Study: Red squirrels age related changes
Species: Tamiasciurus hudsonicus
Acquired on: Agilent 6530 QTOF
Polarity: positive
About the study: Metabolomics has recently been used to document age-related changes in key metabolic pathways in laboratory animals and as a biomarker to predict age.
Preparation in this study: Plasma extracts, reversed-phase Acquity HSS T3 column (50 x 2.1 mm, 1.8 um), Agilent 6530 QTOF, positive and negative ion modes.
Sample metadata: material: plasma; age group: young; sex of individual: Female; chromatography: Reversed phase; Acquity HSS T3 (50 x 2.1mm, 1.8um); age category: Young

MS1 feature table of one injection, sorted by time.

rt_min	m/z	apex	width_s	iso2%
20.04	351.232	2.6e3	5	-
20.05	561.294	2.9e3	7	42
20.06	281.178	2.9e3	5	-
20.06	596.292	2.6e3	5	-
20.09	347.256	5.0e3	5	-
20.09	413.233	3.2e3	5	-
20.09	330.254	3.2e3	5	-
20.11	239.166	6.2e3	6	-
20.12	261.148	8.7e3	6	-
20.13	522.287	1.0e4	10	-
20.13	267.193	4.3e3	5	-
20.14	333.207	4.2e3	6	-
20.14	139.967	3.0e3	85	-
20.15	538.252	6.2e3	9	14
20.15	523.290	3.3e3	10	-
20.15	311.220	2.5e3	5	-
20.16	544.269	3.4e3	9	-
20.20	432.333	6.0e3	5	12
20.21	281.174	1.5e4	5	-
20.21	365.138	1.2e4	5	-
20.21	221.155	4.7e3	5	-
20.21	143.993	4.1e3	4	-
20.21	399.181	3.3e3	5	-
20.22	249.185	1.3e4	5	-
20.22	271.168	3.5e3	6	-
20.22	163.077	2.9e3	5	-
20.22	259.188	2.8e3	4	-
20.24	167.027	9.2e3	3	-
20.24	279.164	6.8e3	2	-
20.24	149.022	5.3e3	5	-
20.24	333.205	3.3e3	5	-
20.24	129.053	3.1e3	8	-
20.24	451.174	2.9e3	6	-
20.25	241.181	1.5e4	6	-
20.25	295.226	3.9e3	13	-
20.26	181.158	3.7e3	5	-
20.27	289.253	6.4e3	5	-
20.28	233.189	2.6e3	6	-
20.29	267.194	4.5e3	9	-
20.30	310.236	8.7e3	5	-
20.30	288.253	5.5e3	4	-
20.31	223.134	9.4e3	5	-
20.31	224.138	5.0e3	5	-
20.31	165.127	3.6e3	5	-
20.34	635.378	2.7e3	5	-
20.35	347.256	5.5e3	5	-
20.35	455.304	4.6e3	7	-
20.35	303.212	3.4e3	4	-
20.36	385.206	1.2e4	5	-
20.36	386.209	3.2e3	6	-
20.36	353.181	2.9e3	3	-
20.38	456.309	3.0e3	7	-
20.39	261.148	6.3e3	6	-
20.39	110.009	5.1e3	485	-
20.39	239.167	3.9e3	4	-
20.40	221.155	6.8e3	6	-
20.40	337.235	6.7e3	11	-
20.40	140.994	3.6e3	38	-
20.42	404.265	6.9e3	4	-
20.42	213.097	3.6e3	5	-
20.42	471.195	2.7e3	5	-
20.43	369.228	4.9e3	5	25
20.44	266.209	3.2e3	5	-
20.45	243.136	9.1e3	6	-
20.46	291.195	4.1e3	7	-
20.46	255.198	3.6e3	5	-
20.47	317.212	8.6e3	5	-
20.47	343.226	7.8e3	5	-
20.50	499.303	2.7e3	5	-
20.51	423.288	3.0e3	5	-
20.53	200.201	7.2e3	5	-
20.53	416.265	4.6e3	5	-
20.54	205.195	1.1e4	5	-
20.54	380.223	6.5e3	4	-
20.54	402.205	4.4e3	5	-
20.54	379.216	4.0e3	4	-
20.55	323.189	3.3e3	2	-
20.55	345.169	4.7e3	5	-
20.56	142.968	4.1e3	40	-
20.59	140.991	3.5e3	7	-
20.60	347.256	2.7e3	9	-
20.60	431.278	1.2e4	5	-
20.60	355.264	1.0e4	5	-
20.60	426.321	4.5e3	6	-
20.60	224.126	3.9e3	5	-
20.60	391.281	2.6e3	6	-
20.63	163.075	1.3e4	8	-
20.64	343.156	4.7e3	8	-
20.69	319.227	9.5e3	6	-
20.70	359.220	5.6e3	6	24
20.70	454.294	2.7e3	5	-
20.70	339.196	6.5e3	5	-
20.70	355.227	5.3e3	3	-
20.70	333.205	3.9e3	9	-
20.71	277.214	1.2e4	4	10
20.72	300.291	1.5e4	4	-
20.72	282.279	3.2e3	4	-
20.72	259.207	2.5e3	3	-
20.75	143.032	2.6e3	19	-
20.80	579.294	7.6e3	4	-
20.80	397.223	3.2e3	5	-
20.80	324.219	2.5e3	5	-
20.81	149.023	1.5e4	5	-
20.81	57.071	5.6e3	5	-
20.81	299.202	4.0e3	5	-
20.83	287.237	3.1e3	5	-
20.85	140.994	3.9e3	20	-
20.86	211.110	3.9e3	5	-
20.87	346.238	1.7e4	4	5
20.87	345.232	1.1e4	5	-
20.87	446.349	9.7e3	5	6
20.87	328.228	8.5e3	4	-
20.87	312.231	2.7e3	4	-
20.88	313.145	1.5e4	5	-
20.88	281.247	8.5e3	4	-
20.88	373.227	4.7e3	6	-
20.88	91.055	4.6e3	5	-
20.88	299.257	3.3e3	4	-
20.88	355.220	2.8e3	5	-
20.89	271.242	7.9e3	5	-
20.90	293.210	2.8e3	24	-
20.90	389.231	2.9e3	5	-
20.93	291.228	4.7e3	5	-
20.94	269.222	3.8e3	3	-
20.94	140.991	3.6e3	6	-
20.96	579.294	1.4e4	4	-
20.96	413.216	8.1e3	6	-
20.97	447.311	5.6e3	4	-
20.97	324.217	3.1e3	5	-
20.98	330.337	3.3e3	5	-
20.98	469.293	2.7e3	4	-
21.00	140.994	3.8e3	4	-
21.01	337.227	9.6e3	7	-
21.03	218.103	2.6e3	5	-
21.05	323.202	5.0e3	3	-
21.05	167.013	7.4e3	92	-
21.05	279.194	6.9e3	4	-
21.08	235.168	3.5e3	5	-
21.08	317.214	2.5e3	4	-
21.09	305.245	3.4e3	5	-
21.09	197.190	3.0e3	4	-
21.10	237.152	2.9e3	4	-
21.10	239.166	1.3e4	4	-
21.10	345.239	4.3e3	7	-
21.10	333.189	3.0e3	3	-
21.10	915.491	2.8e3	5	20
21.11	378.242	6.9e3	6	-
21.11	363.253	2.5e3	5	-
21.12	302.306	1.4e4	4	-
21.12	403.246	7.4e3	7	14
21.12	381.264	3.8e3	5	-
21.12	347.251	2.7e3	3	-
21.13	295.170	7.5e3	4	-
21.14	273.185	4.2e3	2	-
21.14	311.201	3.5e3	6	-
21.15	313.218	5.1e3	3	-
21.15	424.342	1.2e4	4	-
21.15	313.222	3.9e3	6	-
21.15	297.242	2.6e3	10	-
21.16	337.236	1.2e4	10	-
21.16	330.265	3.5e3	4	-
21.17	339.250	5.4e3	3	-
21.17	401.234	4.6e3	4	-
21.21	341.212	4.5e3	6	-
21.21	266.144	2.6e3	3	-
21.22	347.255	4.7e3	4	-
21.22	659.430	4.1e3	3	-
21.23	333.205	1.6e4	4	-
21.24	253.216	9.5e3	6	15
21.24	271.229	4.3e3	3	-
21.26	378.260	1.1e4	4	-
21.26	429.264	2.5e3	7	-
21.27	476.279	1.4e4	4	-
21.27	454.296	6.6e3	4	-
21.28	243.196	1.3e4	4	-
21.28	540.366	7.6e3	5	-
21.28	562.349	5.2e3	5	-
21.28	453.284	3.7e3	3	-
21.28	691.419	3.0e3	4	-
21.29	340.254	1.6e4	5	-
21.29	183.174	1.3e4	4	-
21.29	673.466	1.2e4	3	12
21.29	318.220	7.4e3	4	-
21.29	380.280	4.2e3	4	-
21.29	319.222	3.9e3	6	-
21.30	299.258	8.6e3	5	-
21.30	355.219	5.2e3	4	-
21.30	198.622	4.5e3	3	-
21.30	283.231	4.4e3	3	-
21.30	140.994	4.4e3	18	-
21.30	178.113	4.1e3	4	-
21.30	309.205	1.5e4	4	-
21.30	269.211	1.1e4	5	-
21.31	411.306	3.2e3	4	-
21.31	383.210	2.9e3	3	-
21.32	347.254	8.1e3	3	-
21.33	402.358	5.5e3	4	-
21.33	275.167	2.9e3	6	-
21.33	279.203	2.6e3	3	-
21.34	371.327	8.9e3	4	-
21.35	353.233	6.1e3	4	-
21.35	253.214	4.3e3	5	-
21.39	335.226	3.5e3	9	-
21.40	126.983	7.0e3	29	-
21.40	429.270	3.8e3	4	-
21.40	469.319	3.4e3	4	-
21.40	142.974	2.8e3	14	-
21.41	468.310	1.2e4	4	-
21.41	490.292	4.1e3	4	-
21.41	253.632	2.6e3	4	-
21.42	492.309	3.5e3	5	22
21.45	315.228	3.9e3	4	-
21.45	296.233	5.0e3	5	-
21.45	237.221	2.7e3	5	-
21.46	255.232	1.4e4	4	-
21.46	321.239	5.3e3	8	-
21.46	370.294	4.0e3	4	-
21.46	271.227	3.0e3	6	-
21.46	142.977	2.8e3	3	-
21.47	247.227	8.5e3	4	-
21.47	297.242	6.5e3	7	-
21.48	452.315	3.6e3	4	-
21.49	405.265	2.6e3	13	-
21.50	467.314	4.7e3	4	-
21.51	421.234	1.1e4	3	-
21.51	373.238	4.2e3	8	-
21.52	225.184	4.3e3	4	-
21.52	289.180	4.2e3	3	-
21.52	249.183	3.5e3	10	-
21.52	305.239	2.5e3	9	-
21.53	307.230	4.2e3	8	-
21.53	237.218	2.6e3	3	-
21.53	360.364	2.6e3	5	-
21.53	408.310	2.5e3	4	-
21.54	296.228	5.1e3	7	-
21.54	311.200	2.8e3	7	-
21.55	325.232	4.4e3	8	-
21.55	471.379	4.3e3	4	-
21.55	299.202	1.2e4	4	-
21.55	493.359	1.0e4	4	-
21.55	398.363	6.4e3	5	-
21.55	561.379	5.1e3	7	13
21.56	777.404	7.7e3	6	15
21.56	407.187	2.7e3	4	-
21.56	189.592	2.6e3	3	-
21.57	293.209	1.6e4	4	-
21.57	492.309	4.2e3	5	-
21.57	271.228	2.7e3	5	-
21.58	349.236	7.9e3	5	-
21.58	291.249	4.3e3	3	-
21.58	253.213	3.7e3	7	-
21.59	405.261	3.0e3	4	-
21.59	351.247	2.6e3	11	-
21.60	443.263	1.1e4	5	-
21.60	116.986	7.1e3	195	-
21.60	317.210	1.5e4	7	-
21.60	447.273	3.0e3	4	-
21.60	142.979	2.8e3	11	-
21.60	310.238	2.5e3	5	-
21.62	429.266	3.2e3	9	-
21.63	539.431	2.7e3	3	-
21.64	263.199	4.0e3	16	-
21.64	359.218	3.9e3	2	-
21.64	368.351	3.9e3	4	-
21.64	579.423	3.4e3	5	-
21.65	253.632	1.7e4	4	-
21.65	273.217	2.8e3	3	-
21.65	357.261	1.5e4	3	-
21.65	440.314	1.2e4	4	-
21.65	304.240	1.1e4	4	-
21.65	303.231	5.9e3	6	-
21.65	366.299	4.6e3	5	-
21.65	462.296	3.4e3	4	-
21.65	269.225	3.3e3	5	-
21.65	352.293	3.2e3	3	-
21.65	419.247	2.7e3	4	-
21.67	443.257	9.1e3	3	-
21.68	347.255	1.0e4	4	-
21.68	271.240	6.9e3	4	-
21.68	337.238	2.9e3	3	-
21.68	561.205	2.5e3	4	-
21.69	522.308	1.6e4	3	-
21.69	289.250	7.4e3	4	-
21.69	543.230	7.2e3	3	-
21.69	505.280	6.9e3	4	-
21.69	542.321	6.7e3	5	-
21.69	313.094	5.2e3	3	-
21.69	272.117	4.3e3	3	-
21.69	549.247	3.1e3	5	-
21.70	285.222	8.2e3	6	-
21.70	282.278	5.5e3	3	-
21.70	255.231	4.4e3	3	-
21.70	351.187	6.9e3	5	-
21.70	433.294	4.8e3	6	-
21.70	297.240	3.3e3	8	-
21.71	277.217	1.3e4	4	-
21.71	401.288	9.0e3	4	-
21.71	313.236	7.9e3	4	-
21.71	309.238	3.6e3	3	-
21.72	278.639	1.7e4	4	-
21.72	293.209	1.2e4	4	-
21.72	237.186	6.8e3	3	-
21.72	337.233	4.5e3	3	-
21.72	267.147	3.9e3	4	-
21.72	457.294	3.2e3	9	-
21.72	431.283	2.7e3	7	-
21.73	266.640	1.6e4	4	-
21.73	443.265	4.6e3	3	-
21.74	211.205	2.9e3	4	-
21.75	429.289	4.4e3	3	-
21.75	476.279	1.4e4	3	-
21.75	498.262	3.5e3	3	-
21.75	142.983	3.0e3	7	-
21.76	186.981	7.7e3	35	-
21.76	445.310	6.7e3	4	-
21.76	403.250	2.5e3	4	-
21.77	372.308	3.0e3	4	-
21.77	249.183	3.0e3	5	-
21.79	287.222	1.5e4	3	-
21.79	304.247	1.3e4	3	-
21.79	332.278	5.7e3	3	-
21.79	595.417	4.2e3	2	-
21.79	347.249	3.8e3	3	-
21.79	346.242	2.9e3	4	-
21.80	297.242	1.2e4	3	-
21.80	368.234	3.2e3	3	-
21.80	101.965	2.8e3	34	-
21.80	315.232	7.0e3	2	-
21.81	369.384	1.4e4	4	-
21.81	293.216	7.5e3	5	-
21.81	305.246	6.2e3	7	-
21.81	489.333	5.2e3	3	-
21.81	255.227	2.8e3	8	-
21.81	449.289	2.5e3	7	-
21.82	415.287	6.6e3	4	-
21.82	417.267	3.0e3	4	-
21.82	277.210	2.9e3	5	-
21.83	281.246	1.3e4	7	-
21.83	402.238	7.4e3	3	-
21.83	461.292	6.5e3	3	-
21.83	338.264	5.9e3	3	-
21.83	443.274	5.4e3	4	-
21.83	430.387	4.8e3	4	-
21.83	345.236	4.6e3	6	-
21.83	394.325	3.5e3	3	-
21.83	677.433	3.4e3	2	-
21.83	80.948	3.2e3	3	-
21.84	298.134	1.7e4	4	-
21.84	285.138	1.7e4	4	-
21.84	383.220	1.4e4	2	-
21.84	307.225	1.0e4	4	-
21.84	307.121	9.5e3	3	-
21.84	245.150	9.2e3	3	-
21.84	290.639	8.4e3	3	-
21.84	140.583	8.2e3	4	-
21.84	365.213	7.0e3	2	-
21.84	300.128	7.0e3	4	-
21.84	347.227	6.2e3	4	-
21.84	296.202	6.1e3	3	-
21.84	431.277	5.8e3	6	-
21.84	326.166	5.6e3	4	-
21.84	474.263	5.4e3	3	-
21.84	480.336	5.4e3	3	-
21.84	356.278	5.3e3	2	-
21.84	318.151	5.3e3	4	-
21.84	338.164	4.7e3	3	-
21.84	161.096	4.4e3	4	-
21.84	581.434	3.9e3	3	-
21.84	493.314	3.4e3	5	-
21.84	74.097	2.8e3	3	-
21.84	223.170	2.6e3	5	-
21.85	506.324	1.3e4	3	11
21.85	394.208	8.9e3	4	-
21.85	528.306	6.8e3	3	-
21.85	286.134	5.4e3	3	-
21.85	279.226	5.3e3	4	-
21.85	555.260	4.4e3	3	-
21.85	201.183	3.9e3	4	-
21.85	533.362	3.4e3	3	-
21.85	598.266	1.1e4	3	38
21.85	104.108	8.4e3	4	-
21.85	592.249	6.3e3	4	-
21.85	512.338	5.5e3	3	-
21.85	201.090	3.7e3	3	-
21.85	549.296	3.6e3	3	-
21.85	447.760	3.6e3	3	-
21.85	534.325	3.2e3	5	-
21.85	577.382	2.6e3	3	-
21.86	459.746	9.4e3	3	-
21.86	602.275	7.1e3	4	-
21.86	608.288	6.2e3	3	-
21.86	400.378	5.6e3	4	-
21.86	548.295	4.9e3	3	-
21.86	747.415	3.8e3	3	-
21.86	270.650	3.5e3	3	-
21.86	545.785	3.4e3	3	-
21.86	548.787	3.1e3	3	-
21.86	260.640	2.7e3	2	-
21.86	924.504	2.7e3	3	-
21.87	504.307	1.6e4	4	-
